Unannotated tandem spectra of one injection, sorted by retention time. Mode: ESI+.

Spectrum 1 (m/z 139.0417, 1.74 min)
strong (> 20 %): [93.0340 / 139.0400]
weak (≤ 20 %): [83.0852 / 88.9955 / 94.0404 / 95.0816 / 97.0595 / 97.9969 / 103.0005 / 107.0101 / 111.0444 / 113.9667 / 116.0194 / 118.0435 / 120.0412 / 121.0398 / 125.0175 / 133.0557]

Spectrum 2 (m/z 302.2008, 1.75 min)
strong (> 20 %): [102.0910 / 183.1037 / 245.0660 / 283.1156 / 302.1966]
weak (≤ 20 %): [93.0702 / 102.1056 / 114.0878 / 125.0264 / 142.9554 / 143.1030 / 163.0809 / 242.0268 / 251.0668 / 255.0686 / 265.0980 / 272.0580 / 285.0443]

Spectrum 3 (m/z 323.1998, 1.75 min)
strong (> 20 %): [148.0252 / 163.0841 / 163.1131 / 179.0368 / 181.1173 / 183.1033 / 221.1053 / 279.0483]
weak (≤ 20 %): [136.0754 / 163.0628 / 165.0863 / 194.0713 / 205.0802 / 210.0289 / 236.0912 / 260.0350 / 280.9331 / 299.0386]

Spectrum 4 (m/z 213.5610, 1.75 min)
strong (> 20 %): [98.9776 / 111.0808 / 125.9857 / 127.0126 / 128.9872 / 139.0773 / 150.0295 / 151.0685 / 167.0156 / 171.9948 / 172.0418 / 192.0692 / 194.0713 / 194.9941 / 195.0790 / 201.0785 / 202.0521 / 211.0566]

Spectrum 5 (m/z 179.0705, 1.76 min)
strong (> 20 %): [106.0054 / 121.0661 / 131.9995 / 141.9578 / 143.1030 / 143.9627 / 145.0811 / 148.0228 / 150.0198 / 155.0659 / 157.0300 / 159.0490 / 160.9521 / 167.0612 / 168.0710 / 169.0684 / 176.0615 / 179.0694]

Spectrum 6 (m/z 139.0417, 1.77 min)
strong (> 20 %): [139.0398]
weak (≤ 20 %): [93.0334 / 94.0341 / 98.0013 / 107.0077 / 109.0389 / 111.0444 / 112.0505 / 112.0710 / 114.0885 / 116.0090 / 116.0283 / 120.0303 / 120.9456 / 121.0245 / 121.9699 / 124.0550 / 125.0183]

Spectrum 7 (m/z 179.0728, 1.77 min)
strong (> 20 %): [95.0505 / 96.9360 / 100.9605 / 115.1105 / 125.0954 / 128.9601 / 129.0257 / 138.1120 / 139.0438 / 139.9918 / 141.0534 / 143.0482 / 143.9590 / 150.0166 / 151.0184 / 153.0379 / 158.0666 / 179.0697]

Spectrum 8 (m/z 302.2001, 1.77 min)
strong (> 20 %): [102.0901 / 102.1036 / 107.0880 / 143.1054 / 163.0873 / 167.0663 / 175.0515 / 185.1598 / 222.0740 / 229.1133 / 233.0826 / 239.0636 / 258.1386 / 277.1400 / 284.1546 / 285.0914 / 285.2426 / 286.0768]

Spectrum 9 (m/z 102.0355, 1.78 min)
strong (> 20 %): [79.0176 / 84.9587 / 88.0231 / 97.0271]
weak (≤ 20 %): [74.9069 / 100.0209]

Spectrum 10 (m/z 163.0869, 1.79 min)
strong (> 20 %): [97.9952 / 103.0531 / 109.0245 / 118.9666 / 121.9569 / 124.0183 / 131.0388 / 135.0583 / 136.0453 / 136.0788 / 139.0552 / 143.0056 / 145.1028 / 146.1066 / 151.0406 / 152.0524 / 159.0592 / 163.0860]

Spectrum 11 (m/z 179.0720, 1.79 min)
strong (> 20 %): [95.9725 / 118.0307 / 123.0296 / 125.0956 / 132.0065 / 141.0276 / 141.9579 / 142.9770 / 146.0441 / 150.0200 / 152.9544 / 160.0547 / 161.9639 / 168.0609 / 171.0879]

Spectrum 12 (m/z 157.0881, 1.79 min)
strong (> 20 %): [126.0210 / 133.9757 / 136.0477 / 139.0773 / 157.0842]
weak (≤ 20 %): [84.0441 / 84.0587 / 93.0789 / 97.9952 / 98.0247 / 115.9684 / 116.9801 / 127.0778 / 133.0582 / 137.0477 / 141.0956 / 146.0465 / 154.9472]

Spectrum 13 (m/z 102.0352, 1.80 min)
strong (> 20 %): [79.0174 / 84.9647 / 88.0237 / 97.0276]
weak (≤ 20 %): [79.0626 / 80.0175 / 90.9076 / 91.0291 / 100.0320]

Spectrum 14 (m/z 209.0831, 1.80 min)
strong (> 20 %): [125.9826 / 131.0069 / 133.0926 / 140.9590 / 143.9964 / 144.9638 / 148.1178 / 149.0416 / 154.0492 / 163.0446 / 165.1377 / 168.9470 / 170.0093 / 185.0219 / 187.1313 / 190.0557 / 197.0494 / 203.0108]

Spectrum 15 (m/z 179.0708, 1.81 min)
strong (> 20 %): [179.0696]
weak (≤ 20 %): [101.9490 / 115.9642 / 118.0459 / 119.0079 / 123.0164 / 125.1023 / 131.9992 / 137.0315 / 142.9319 / 146.0995 / 146.9933 / 149.8640 / 157.9718 / 159.0568 / 163.0142 / 165.0763 / 169.0583]

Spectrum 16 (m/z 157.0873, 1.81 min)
strong (> 20 %): [93.0722 / 95.0526 / 97.0629 / 100.0469 / 100.9967 / 111.0797 / 116.9715 / 129.0892 / 137.0337 / 138.0467 / 139.0751 / 141.0867 / 147.0536 / 155.0414 / 155.0637 / 157.0854]
weak (≤ 20 %): [91.0576 / 108.9933]

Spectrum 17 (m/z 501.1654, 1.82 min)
strong (> 20 %): [501.1595]
weak (≤ 20 %): [161.0231 / 167.0768 / 191.0365 / 216.0653 / 217.0523 / 228.0485 / 234.9584 / 243.0562 / 254.0560 / 274.9349 / 279.0321 / 281.0670 / 317.0932 / 350.0730 / 373.0903 / 399.0995 / 458.2003]

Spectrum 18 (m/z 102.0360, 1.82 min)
strong (> 20 %): [79.0177 / 82.0239 / 88.0243 / 97.0272]
weak (≤ 20 %): [78.9052 / 79.9998 / 80.0140 / 84.9617 / 91.0307 / 100.0947]

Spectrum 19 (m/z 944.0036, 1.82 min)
strong (> 20 %): [277.0774 / 307.3523 / 311.9153 / 325.0881 / 395.4540 / 420.7802 / 481.9695 / 501.1627 / 518.1498 / 535.0424 / 587.0905 / 614.2473 / 683.0764 / 709.5378 / 711.8457 / 806.0478 / 870.9604 / 943.9966]

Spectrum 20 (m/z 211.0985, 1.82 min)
strong (> 20 %): [97.0244 / 127.0733 / 129.9748 / 133.1018 / 135.0629 / 136.0756 / 143.9926 / 149.0653 / 155.0414 / 159.0442 / 162.0095 / 169.0868 / 169.1127 / 184.1162 / 193.0526 / 197.0522 / 201.0985 / 211.0948]

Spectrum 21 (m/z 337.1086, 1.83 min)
strong (> 20 %): [131.0332 / 179.0704 / 187.0388 / 204.0548 / 206.0925 / 268.0706 / 332.6708]
weak (≤ 20 %): [164.0628 / 171.0749 / 178.0744 / 181.0560 / 181.0871 / 223.0957 / 277.0774 / 297.1492 / 305.0503 / 328.3977 / 329.1591]

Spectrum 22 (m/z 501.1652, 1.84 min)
strong (> 20 %): [98.9748 / 104.1125 / 137.0920 / 193.0913 / 206.0620 / 225.1067 / 231.0123 / 257.1327 / 262.0611 / 278.9988 / 287.0508 / 299.1123 / 313.1255 / 341.9326 / 348.9381 / 356.0449 / 470.1413 / 470.9961]

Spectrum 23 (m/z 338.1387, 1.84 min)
strong (> 20 %): [179.0695 / 179.0983 / 183.1007 / 184.1135 / 203.0506 / 204.0539 / 206.0943 / 207.0946 / 209.0784 / 213.0365 / 223.0927 / 238.0495 / 267.0266 / 281.1203 / 301.0591 / 317.0905 / 321.1921 / 332.0322]

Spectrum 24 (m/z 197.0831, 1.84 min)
strong (> 20 %): [105.0732 / 109.1035 / 111.0432 / 123.0497 / 128.0398 / 138.0584 / 139.0493 / 147.0391 / 154.9645 / 166.0545 / 167.9809 / 172.9830 / 174.0631 / 176.0643 / 177.0613 / 178.1036 / 185.0604 / 197.0802]

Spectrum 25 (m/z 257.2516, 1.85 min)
strong (> 20 %): [113.0593 / 123.1155 / 139.0610 / 159.0040 / 159.1019 / 161.0483 / 165.0635 / 182.9488 / 188.0281 / 193.0968 / 197.0997 / 201.0025 / 211.0253 / 211.2104 / 217.0581 / 221.0741 / 223.0332 / 237.0496]

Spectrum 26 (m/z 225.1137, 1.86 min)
strong (> 20 %): [225.1112]
weak (≤ 20 %): [95.0881 / 123.0803 / 136.0430 / 137.0259 / 140.0720 / 140.9967 / 161.9751 / 165.0890 / 174.0289 / 181.1550 / 183.0322 / 193.0802 / 199.0098 / 200.9672 / 206.0191 / 207.7940 / 209.0899]

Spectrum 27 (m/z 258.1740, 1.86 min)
strong (> 20 %): [93.0701 / 97.0675 / 113.0614 / 125.0596 / 137.0546 / 169.0738 / 183.0564 / 186.0683 / 189.0775 / 193.0885 / 195.0486 / 199.0350 / 199.0631 / 199.0828 / 223.1759 / 228.0724 / 231.0788 / 240.1205]

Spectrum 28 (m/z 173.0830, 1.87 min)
strong (> 20 %): [94.9459 / 104.0049 / 113.0212 / 113.0581 / 125.9808 / 127.0822 / 128.0781 / 136.9335 / 137.0313 / 137.0546 / 142.8128 / 150.0174 / 152.0696 / 153.0480 / 155.0686 / 162.0601 / 163.0395 / 173.0817]

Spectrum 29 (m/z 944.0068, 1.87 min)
strong (> 20 %): [261.0022 / 277.1237 / 355.9021 / 409.0847 / 533.6252 / 584.0129 / 639.5089 / 644.0615 / 649.1475 / 673.9832 / 696.5248 / 709.5851 / 734.6827 / 751.0912 / 753.2363 / 855.0927 / 942.3593 / 943.9944]

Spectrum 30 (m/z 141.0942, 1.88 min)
strong (> 20 %): [97.0652 / 113.0965 / 114.0879 / 123.0813 / 126.0403 / 141.0923]
weak (≤ 20 %): [81.0741 / 82.0293 / 95.0826 / 99.0283 / 108.0328 / 109.0410 / 117.0411 / 129.0326 / 129.0529 / 131.0423 / 138.0560 / 139.0117]

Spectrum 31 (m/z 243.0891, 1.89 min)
strong (> 20 %): [95.0836 / 99.0421 / 99.1194 / 123.0428 / 157.0551 / 165.0916 / 182.0856 / 183.1076 / 184.1081 / 190.0776 / 191.1052 / 202.1016 / 214.0747 / 216.0565 / 220.0739 / 222.0802 / 225.0798 / 232.0540]

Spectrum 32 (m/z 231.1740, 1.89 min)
strong (> 20 %): [96.0876 / 102.0133 / 130.0905 / 131.0912 / 156.9852 / 167.1128 / 171.1035 / 178.0903 / 191.0062 / 193.0912 / 197.1136 / 201.0561 / 201.0787 / 209.0438 / 212.1311 / 213.1120 / 215.0725 / 231.1707]

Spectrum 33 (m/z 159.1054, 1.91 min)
strong (> 20 %): [97.0649 / 141.0924 / 159.1021]
weak (≤ 20 %): [81.0713 / 84.9588 / 95.0870 / 97.9893 / 98.0682 / 99.0481 / 99.0816 / 113.1005 / 123.0767 / 130.0224 / 134.0471 / 141.1268 / 142.0952 / 142.9460 / 148.0386]

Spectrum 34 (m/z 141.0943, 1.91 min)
strong (> 20 %): [97.0660 / 141.0929]
weak (≤ 20 %): [91.0309 / 94.0655 / 98.0227 / 101.0286 / 107.9714 / 109.0419 / 112.1153 / 113.0972 / 121.0530 / 121.0859 / 122.0404 / 123.0472 / 126.0415 / 127.0530 / 128.0488 / 130.0541]

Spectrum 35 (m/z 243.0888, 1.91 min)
strong (> 20 %): [226.1585 / 243.0857]
weak (≤ 20 %): [93.0703 / 143.0674 / 163.0268 / 168.0531 / 175.0596 / 177.0507 / 179.0770 / 180.1117 / 189.1362 / 214.0835 / 215.0565 / 216.0652 / 219.0918 / 223.1194 / 227.1589 / 234.1170]

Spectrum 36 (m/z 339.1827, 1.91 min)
strong (> 20 %): [181.0845 / 183.0979]
weak (≤ 20 %): [91.0500 / 95.0486 / 128.0713 / 181.1255 / 182.0869 / 209.1100 / 211.0600 / 213.0568 / 225.1116 / 242.1323 / 243.0808 / 256.0487 / 277.0011 / 278.0554 / 294.0967 / 337.1011]

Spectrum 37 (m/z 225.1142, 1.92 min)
strong (> 20 %): [95.0836 / 105.0711 / 113.0762 / 126.0411 / 132.0408 / 137.1045 / 143.9568 / 149.0635 / 151.0675 / 153.0516 / 159.9766 / 163.0776 / 181.0853 / 189.0600 / 191.1217 / 193.0663 / 209.0777 / 216.0934]

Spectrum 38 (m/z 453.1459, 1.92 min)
strong (> 20 %): [123.0480 / 139.0370 / 151.0357 / 165.0540 / 179.0663 / 183.1264 / 200.9940 / 211.0919 / 229.1015 / 232.1267 / 237.0464 / 265.1411 / 267.0651 / 267.1171 / 291.0829 / 292.0883 / 310.0200 / 389.1469]

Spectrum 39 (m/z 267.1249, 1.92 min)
strong (> 20 %): [81.0373 / 139.0446 / 163.0446 / 167.0639 / 175.0491 / 179.0823 / 189.0856 / 205.0832 / 209.0681 / 219.0977 / 236.0700 / 239.0823 / 255.0402 / 267.1215]
weak (≤ 20 %): [143.1055 / 175.1017 / 207.1375 / 211.1077]

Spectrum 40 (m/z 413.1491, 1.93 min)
strong (> 20 %): [120.9960 / 188.0715 / 189.0549 / 203.0701 / 211.0861 / 225.1126 / 237.0823 / 250.0767 / 251.0911 / 255.0813 / 257.1324 / 330.1090 / 358.2522 / 378.8317 / 383.1358 / 383.9894 / 390.2034 / 411.1389]

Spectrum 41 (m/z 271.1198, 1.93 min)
strong (> 20 %): [253.0692 / 271.1179]
weak (≤ 20 %): [107.0797 / 124.8418 / 145.0116 / 163.0190 / 180.0662 / 181.0637 / 185.0060 / 186.0600 / 189.0855 / 190.0637 / 193.0855 / 202.0448 / 206.9999 / 211.1006 / 215.1941 / 253.1217]

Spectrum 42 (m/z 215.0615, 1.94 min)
strong (> 20 %): [141.0936 / 215.0586]
weak (≤ 20 %): [90.0235 / 95.0893 / 97.0654 / 127.1494 / 136.0754 / 144.9756 / 152.0327 / 156.0638 / 158.0541 / 168.0323 / 170.0895 / 182.0345 / 185.0488 / 197.0352 / 201.0079 / 203.0734]

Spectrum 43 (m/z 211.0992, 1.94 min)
strong (> 20 %): [84.9661 / 107.0502 / 115.0229 / 139.0444 / 143.9948 / 145.9597 / 149.0624 / 158.0917 / 167.0715 / 171.0122 / 171.0616 / 180.0582 / 181.0878 / 182.0452 / 184.9928 / 193.0881 / 195.0540 / 200.0751]

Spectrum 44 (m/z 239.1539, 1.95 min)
strong (> 20 %): [89.0604 / 133.0873 / 239.1507]
weak (≤ 20 %): [85.9946 / 90.0609 / 99.0439 / 134.0893 / 136.1054 / 145.0833 / 151.1003 / 163.0748 / 172.0886 / 177.1134 / 194.0627 / 197.0434 / 209.0319 / 213.0796 / 218.0440]

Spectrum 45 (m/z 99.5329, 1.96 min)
strong (> 20 %): [81.0013 / 88.0236 / 97.0085]

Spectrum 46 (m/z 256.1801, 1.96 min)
strong (> 20 %): [133.0867 / 239.1500]
weak (≤ 20 %): [89.0603 / 90.0669 / 139.0503 / 151.0953 / 167.0712 / 177.1096 / 181.0073 / 209.0750 / 210.1267 / 214.8904 / 215.0509 / 221.0133 / 223.0595 / 227.0452 / 232.0608 / 240.1515]

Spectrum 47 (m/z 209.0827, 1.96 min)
strong (> 20 %): [89.0611 / 107.0858 / 119.0879 / 125.9917 / 128.0327 / 129.0549 / 139.0560 / 145.0330 / 148.0420 / 149.0938 / 161.9686 / 165.0299 / 174.0574 / 181.0566 / 187.1200 / 188.0222 / 191.0316 / 209.0830]

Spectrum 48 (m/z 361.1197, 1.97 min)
strong (> 20 %): [140.0467 / 155.0719 / 199.0597]
weak (≤ 20 %): [123.0464 / 124.0468 / 125.0441 / 156.0754 / 181.0492 / 182.0596 / 197.0908 / 199.0912 / 200.0638 / 217.0107 / 237.1011 / 255.0238 / 255.0842 / 280.1095]

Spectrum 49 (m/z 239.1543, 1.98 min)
strong (> 20 %): [89.0602 / 133.0860 / 151.0954 / 177.1091 / 181.0513 / 201.0080 / 209.0400 / 218.0461]
weak (≤ 20 %): [136.1056 / 137.0259 / 145.0164 / 157.0276 / 158.0342 / 195.1277 / 197.1415 / 204.0527 / 212.0876 / 237.0525]

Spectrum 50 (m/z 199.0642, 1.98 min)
strong (> 20 %): [123.0440 / 140.0491 / 153.0906 / 155.0715 / 173.0837 / 176.0695]
weak (≤ 20 %): [95.0502 / 99.0460 / 139.0609 / 145.0428 / 148.0470 / 149.0343 / 154.0590 / 163.0852 / 166.0570 / 174.8490 / 180.0903 / 181.0531]

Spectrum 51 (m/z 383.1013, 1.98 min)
strong (> 20 %): [183.1022 / 383.0964]
weak (≤ 20 %): [91.0386 / 105.0690 / 145.0462 / 169.0840 / 173.0928 / 185.0464 / 191.0831 / 203.0260 / 209.0869 / 221.0397 / 225.1148 / 289.0964 / 303.0685 / 313.2038 / 318.2099 / 355.0239]

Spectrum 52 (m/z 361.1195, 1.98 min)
strong (> 20 %): [140.0469 / 155.0688 / 181.0502 / 199.0612 / 200.0667]
weak (≤ 20 %): [114.0369 / 165.0711 / 168.0479 / 173.0745 / 182.0504 / 218.0737 / 229.0381 / 244.1369 / 247.1312 / 250.0808 / 270.0692 / 281.0701 / 359.2071]

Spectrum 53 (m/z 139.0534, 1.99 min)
strong (> 20 %): [91.0537 / 97.9932 / 98.0641 / 100.9926 / 110.0680 / 111.0788 / 111.1145 / 116.9692 / 117.0489 / 119.9650 / 120.0457 / 123.1046 / 124.9864 / 125.0265 / 126.0451 / 126.9678 / 135.0513 / 139.0528]

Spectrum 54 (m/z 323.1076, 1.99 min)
strong (> 20 %): [139.1196 / 145.0788 / 151.0381 / 158.0517 / 171.0305 / 189.0451 / 206.8225 / 209.0754 / 217.1430 / 233.0737 / 251.0844 / 254.1065 / 277.0991 / 278.1017 / 280.0867 / 283.0823 / 285.2192 / 295.1042]

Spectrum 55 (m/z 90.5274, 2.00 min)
strong (> 20 %): [79.0007 / 79.0176 / 82.0202 / 88.0247]

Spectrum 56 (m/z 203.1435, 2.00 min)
strong (> 20 %): [84.0834 / 161.1288 / 185.0528]
weak (≤ 20 %): [88.0443 / 96.9969 / 125.0555 / 141.0985 / 142.0457 / 146.0657 / 151.1091 / 162.1285 / 167.0690 / 167.1025 / 169.0531 / 180.0584 / 182.0749 / 183.0699 / 184.0730]

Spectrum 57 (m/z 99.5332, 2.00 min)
strong (> 20 %): [88.0239 / 88.5062 / 90.5258 / 96.9068 / 99.5303]
weak (≤ 20 %): [97.3265 / 97.5091]

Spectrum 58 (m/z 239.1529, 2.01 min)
strong (> 20 %): [100.0847 / 127.0800 / 134.9958 / 138.0513 / 139.0540 / 144.1168 / 158.0393 / 166.9610 / 178.0611 / 181.1255 / 185.1086 / 195.1209 / 196.0484 / 199.0547 / 214.0806 / 230.0966 / 230.9850 / 239.1514]

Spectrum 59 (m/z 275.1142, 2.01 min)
strong (> 20 %): [121.0662 / 137.0593 / 139.0774 / 142.0623 / 164.0499 / 165.0507 / 168.0789 / 193.0166 / 193.0829 / 196.0449 / 204.9892 / 208.0953 / 217.1109 / 233.0719 / 240.1143 / 244.0435 / 271.1595 / 275.1122]

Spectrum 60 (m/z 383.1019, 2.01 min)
strong (> 20 %): [140.1050 / 162.0601 / 195.0656 / 211.0235 / 214.0136 / 215.0747 / 221.0831 / 225.1115 / 231.0153 / 234.1110 / 249.1723 / 250.1191 / 294.1036 / 338.1195 / 368.1554 / 376.1563 / 381.1559 / 383.0970]

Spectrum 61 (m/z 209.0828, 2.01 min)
strong (> 20 %): [84.9625 / 85.0983 / 98.0661 / 109.1034 / 123.0794 / 143.9973 / 167.0304 / 167.0613 / 168.0764 / 176.0511 / 179.1222 / 183.0349 / 186.9680 / 191.9618 / 197.0968 / 199.0463 / 202.1242 / 209.0814]

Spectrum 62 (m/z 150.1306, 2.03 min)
strong (> 20 %): [150.1287]
weak (≤ 20 %): [104.0311 / 105.0710 / 107.0324 / 113.0232 / 116.9562 / 116.9778 / 123.0802 / 126.0209 / 128.0216 / 130.9953 / 132.0057 / 133.8857 / 136.1125 / 136.9869 / 138.0418 / 141.9957]

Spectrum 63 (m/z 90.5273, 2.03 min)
strong (> 20 %): [75.0137 / 79.0094 / 79.0240 / 79.0749 / 88.0244]

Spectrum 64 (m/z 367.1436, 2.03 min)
strong (> 20 %): [183.0974 / 195.0637]
weak (≤ 20 %): [97.9931 / 141.0558 / 141.1030 / 159.0264 / 189.0526 / 190.9647 / 208.0980 / 236.0973 / 242.1258 / 276.0345 / 279.1129 / 283.1591 / 345.0438 / 347.1147 / 359.6925 / 365.0963]

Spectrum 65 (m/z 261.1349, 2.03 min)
strong (> 20 %): [95.0874 / 105.0710 / 121.1077 / 143.9422 / 155.0659 / 161.1870 / 166.1287 / 187.0441 / 188.0661 / 191.1408 / 197.1246 / 215.0919 / 220.0618 / 225.1094 / 233.0674 / 238.0523 / 247.0435 / 251.0920]

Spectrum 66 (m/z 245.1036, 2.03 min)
strong (> 20 %): [107.0838 / 131.0887 / 132.1047 / 140.0455 / 141.0482 / 155.0707 / 156.0714 / 166.0623 / 182.0538 / 182.1606 / 183.0616 / 194.0518 / 199.0941 / 208.0750 / 209.1558 / 225.1004 / 226.0811 / 243.1830]

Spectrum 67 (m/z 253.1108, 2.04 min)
strong (> 20 %): [109.0306 / 109.1033 / 118.0695 / 121.1055 / 130.1630 / 139.0374 / 186.0220 / 193.0440 / 193.0821 / 195.0632 / 197.0463 / 201.1095 / 207.0641 / 208.0635 / 219.0150 / 229.0350 / 231.0695 / 237.0462]

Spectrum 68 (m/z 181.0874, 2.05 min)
strong (> 20 %): [84.0823 / 96.0075 / 97.9655 / 108.0374 / 120.0829 / 123.0798 / 128.0171 / 128.0419 / 129.0166 / 137.0615 / 141.9598 / 144.0314 / 148.1148 / 153.0332 / 153.0911 / 155.0337 / 160.0697 / 168.0372]

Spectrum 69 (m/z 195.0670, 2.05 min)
strong (> 20 %): [99.0876 / 107.0845 / 113.9646 / 121.0661 / 135.0026 / 136.0870 / 139.0726 / 143.0149 / 152.0719 / 153.0921 / 155.1056 / 172.9514 / 174.0655 / 176.9949 / 177.0929 / 183.0643 / 184.0593 / 195.0656]

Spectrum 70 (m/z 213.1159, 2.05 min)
strong (> 20 %): [125.9894 / 149.1026 / 153.0914 / 169.0901 / 177.0891 / 195.1007 / 213.1124]
weak (≤ 20 %): [113.0571 / 123.0793 / 135.0805 / 137.0615 / 143.9963 / 167.0714 / 168.0349 / 174.0655 / 190.1021 / 192.0636 / 196.1236]

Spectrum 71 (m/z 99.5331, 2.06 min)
strong (> 20 %): [79.0183 / 87.0034 / 88.0032 / 91.0290 / 97.0262]

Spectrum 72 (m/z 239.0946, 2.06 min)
strong (> 20 %): [239.0931]
weak (≤ 20 %): [95.0883 / 97.0713 / 101.0626 / 105.0690 / 107.0849 / 109.0950 / 138.0278 / 142.0432 / 147.0896 / 153.0109 / 154.9049 / 155.1031 / 164.0549 / 179.0591 / 220.0707 / 221.0837 / 222.0799]

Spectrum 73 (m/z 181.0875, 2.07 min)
strong (> 20 %): [181.0842]
weak (≤ 20 %): [95.0503 / 109.0639 / 112.0352 / 121.0596 / 121.8887 / 128.0375 / 132.0522 / 134.0885 / 149.0440 / 150.0711 / 153.0931 / 159.9700 / 165.0902 / 167.0381 / 169.0427 / 172.0549 / 177.9628]

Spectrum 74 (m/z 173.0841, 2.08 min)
strong (> 20 %): [150.0161 / 173.0812]
weak (≤ 20 %): [92.0000 / 99.0302 / 109.0992 / 114.1304 / 115.0721 / 116.0284 / 128.0848 / 132.0050 / 140.0390 / 149.0124 / 151.0234 / 156.1062 / 161.0507 / 164.0550 / 165.0685 / 168.0557]

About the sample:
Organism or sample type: Homo sapiens
Instrument: maXis
Sample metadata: method: maXis Impact, ESI positive; time: 4 months after first collection (Time2); material: phone surface swab; extract: ethanol-water (1:1)
Title: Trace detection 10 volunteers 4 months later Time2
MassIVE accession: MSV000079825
